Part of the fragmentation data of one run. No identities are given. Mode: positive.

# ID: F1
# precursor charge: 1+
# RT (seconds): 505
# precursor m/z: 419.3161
m/z;Relative intensity [%]
127.1040;61
148.9788;14
245.1362;10
275.0486;100
293.1286;43
301.2194;38
356.1244;12
374.1855;11
401.1240;23
401.9728;9

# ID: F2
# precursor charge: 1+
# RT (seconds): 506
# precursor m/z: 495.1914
m/z;Relative intensity [%]
127.0156;12
179.0467;11
181.0262;33
195.0419;14
255.1702;7
283.1096;18
313.1203;55
369.1832;95
439.1286;100
495.1906;73

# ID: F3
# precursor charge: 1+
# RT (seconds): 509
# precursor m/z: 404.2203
m/z;Relative intensity [%]
169.0840;11
183.1730;12
274.2017;10
323.2411;12
330.3572;10
341.2370;100
359.2777;81
372.2664;16
386.3170;45
387.2551;34

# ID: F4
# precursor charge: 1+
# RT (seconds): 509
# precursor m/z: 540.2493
m/z;Relative intensity [%]
179.0469;2
181.0262;4
195.0419;4
209.0566;2
283.1095;4
313.1202;13
369.1832;34
383.0658;2
439.1286;55
495.1907;100

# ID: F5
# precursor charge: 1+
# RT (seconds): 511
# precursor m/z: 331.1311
m/z;Relative intensity [%]
83.0334;8
174.9289;60
227.0928;13
230.9774;43
252.9767;37
255.0262;22
270.2706;6
271.2367;20
274.9976;100
313.0341;24

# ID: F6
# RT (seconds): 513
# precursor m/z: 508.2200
m/z;Relative intensity [%]
121.0645;5
121.9835;27
421.3388;25
427.4555;12
445.2542;18
448.2068;7
463.1883;100
464.9928;9
490.3610;31
491.5265;6

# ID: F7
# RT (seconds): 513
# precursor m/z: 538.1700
m/z;Relative intensity [%]
149.0450;68
281.0515;57
282.0518;25
283.0491;62
299.0622;74
300.0630;36
301.0594;95
361.0269;20
417.0357;100
478.8664;26

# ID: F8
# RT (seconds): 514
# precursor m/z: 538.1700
m/z;Relative intensity [%]
281.1368;8
282.1286;6
283.0636;12
465.2796;3
493.3121;2
505.0754;34
519.6292;4
520.5067;12
521.1486;100
522.2618;2

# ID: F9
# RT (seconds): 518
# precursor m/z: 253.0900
m/z;Relative intensity [%]
155.1708;6
169.1279;9
179.1256;7
193.0873;15
195.0903;26
197.1818;19
207.1311;23
210.9930;37
217.2623;28
235.1572;100

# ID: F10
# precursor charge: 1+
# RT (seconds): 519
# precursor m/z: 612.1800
m/z;Relative intensity [%]
149.0451;26
221.0844;24
239.0950;11
285.0096;25
287.0063;17
301.0591;13
355.0700;49
356.0705;36
357.0678;100
402.9835;13

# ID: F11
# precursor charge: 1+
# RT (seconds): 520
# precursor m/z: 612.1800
m/z;Relative intensity [%]
281.0521;6
355.0332;54
356.1183;46
356.9967;100
373.1048;5
548.9879;5
567.4201;6
579.1683;12
594.6421;8
595.3069;10

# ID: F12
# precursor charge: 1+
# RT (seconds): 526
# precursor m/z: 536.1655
m/z;Relative intensity [%]
149.0449;56
167.0554;11
221.0842;13
223.0634;10
281.0513;76
299.0619;100
341.0180;10
344.9763;21
359.0287;16
415.0368;46

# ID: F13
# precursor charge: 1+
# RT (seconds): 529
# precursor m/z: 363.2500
m/z;Relative intensity [%]
99.0954;30
148.9441;17
233.1308;3
247.0444;100
265.1317;13
300.1293;4
303.0801;4
318.1686;3
345.1892;31
346.0112;11

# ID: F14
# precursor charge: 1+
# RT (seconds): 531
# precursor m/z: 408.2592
m/z;Relative intensity [%]
97.0948;15
123.0468;16
278.2043;23
282.3163;28
331.1929;12
345.1804;48
363.1869;92
390.1388;100
391.2547;31
399.2695;10

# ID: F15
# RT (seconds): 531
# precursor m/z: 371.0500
m/z;Relative intensity [%]
111.0442;2
116.9681;15
118.9841;2
129.0547;3
159.0144;2
195.0360;100
268.9505;7
310.9971;10
329.0078;11
353.0445;4

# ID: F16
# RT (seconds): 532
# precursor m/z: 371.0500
m/z;Relative intensity [%]
110.9955;9
128.9646;28
146.9856;19
241.0618;44
259.1119;100
268.2173;13
311.1774;10
328.9451;63
353.2886;22
355.0403;36

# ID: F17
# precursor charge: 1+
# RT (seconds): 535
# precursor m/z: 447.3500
m/z;Relative intensity [%]
99.0919;20
141.0560;67
273.1654;22
289.0601;94
307.1003;26
384.2598;7
391.1094;100
429.2336;33
430.2744;10
431.0630;77

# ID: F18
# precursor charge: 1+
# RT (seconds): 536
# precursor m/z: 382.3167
m/z;Relative intensity [%]
103.0565;100
175.1205;52
319.2791;4
322.2750;4
334.1396;4
337.2136;23
340.2542;8
346.1738;3
364.3885;35
365.3663;12

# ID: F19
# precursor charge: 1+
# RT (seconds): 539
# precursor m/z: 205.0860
m/z;Relative intensity [%]
111.0820;4
135.1087;4
145.1298;33
146.9960;26
149.1332;11
159.0786;4
163.0984;18
163.9925;100
182.1729;3
187.1434;41

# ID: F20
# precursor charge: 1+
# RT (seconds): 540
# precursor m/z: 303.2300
m/z;Relative intensity [%]
169.1271;6
187.1124;6
201.1033;9
243.1253;10
247.2210;6
257.2484;17
258.2928;7
267.2280;37
285.1425;100
286.0632;6

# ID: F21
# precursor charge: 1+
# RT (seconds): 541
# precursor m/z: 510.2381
m/z;Relative intensity [%]
313.1205;1
321.0284;1
331.1308;48
369.1829;9
377.0918;21
387.1935;74
409.1181;19
433.1541;100
447.1696;2
465.1802;76

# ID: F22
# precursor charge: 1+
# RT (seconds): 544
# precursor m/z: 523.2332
m/z;Relative intensity [%]
282.9745;12
425.2747;16
465.2512;100
478.3634;75
487.3962;17
491.3703;13
504.1797;16
505.3636;99
506.2682;30
513.5493;23

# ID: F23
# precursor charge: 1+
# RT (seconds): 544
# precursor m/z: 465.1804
m/z;Relative intensity [%]
117.0097;5
181.0260;5
321.0293;6
331.1306;100
369.1830;14
377.0916;43
387.1935;52
409.1163;11
433.1540;86
465.1791;14

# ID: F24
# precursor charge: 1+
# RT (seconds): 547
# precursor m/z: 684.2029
m/z;Relative intensity [%]
149.0449;45
221.0843;45
225.0429;37
239.0950;20
281.0513;14
285.0096;37
299.0623;17
341.0183;56
355.0698;27
359.0288;100

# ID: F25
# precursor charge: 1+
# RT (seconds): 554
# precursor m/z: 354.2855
m/z;Relative intensity [%]
103.0553;100
175.1189;77
266.9634;1
309.2854;4
336.3607;9
337.2220;32
337.8327;1

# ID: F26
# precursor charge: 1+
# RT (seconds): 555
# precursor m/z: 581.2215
m/z;Relative intensity [%]
194.9555;100
396.1568;6
451.1748;6
452.2432;20
476.2031;8
483.4121;8
507.0775;6
518.1356;7
536.2811;14
563.2253;26

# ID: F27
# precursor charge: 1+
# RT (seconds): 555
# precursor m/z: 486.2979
m/z;Relative intensity [%]
100.1123;100
106.8564;2
151.9796;2
331.1307;13
341.9744;2
387.1935;3

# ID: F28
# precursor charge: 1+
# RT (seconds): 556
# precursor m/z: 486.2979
m/z;Relative intensity [%]
100.1370;11
178.1106;7
387.2467;100
405.3347;15
423.3661;43
426.3586;10
429.9534;8
441.2533;67
468.3448;44
469.2514;35

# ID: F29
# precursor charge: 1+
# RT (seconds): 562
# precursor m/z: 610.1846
m/z;Relative intensity [%]
149.0451;16
221.0843;29
239.0951;13
281.0514;14
285.0099;29
299.0621;19
355.0701;100
400.9855;10
415.0367;8
418.9955;7

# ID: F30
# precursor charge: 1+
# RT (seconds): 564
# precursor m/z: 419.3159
m/z;Relative intensity [%]
127.0949;70
148.9381;12
265.2013;11
275.0537;100
293.0762;40
356.2358;12
359.2863;8
374.2817;14
383.1502;13
401.0622;22

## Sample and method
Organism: Mus musculus
MS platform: LTQ Orbitrap Velos
Run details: material: lung; time: 4 days; method: lipidomics LC-MS/MS positive mode, LTQ Orbitrap Velos
Study: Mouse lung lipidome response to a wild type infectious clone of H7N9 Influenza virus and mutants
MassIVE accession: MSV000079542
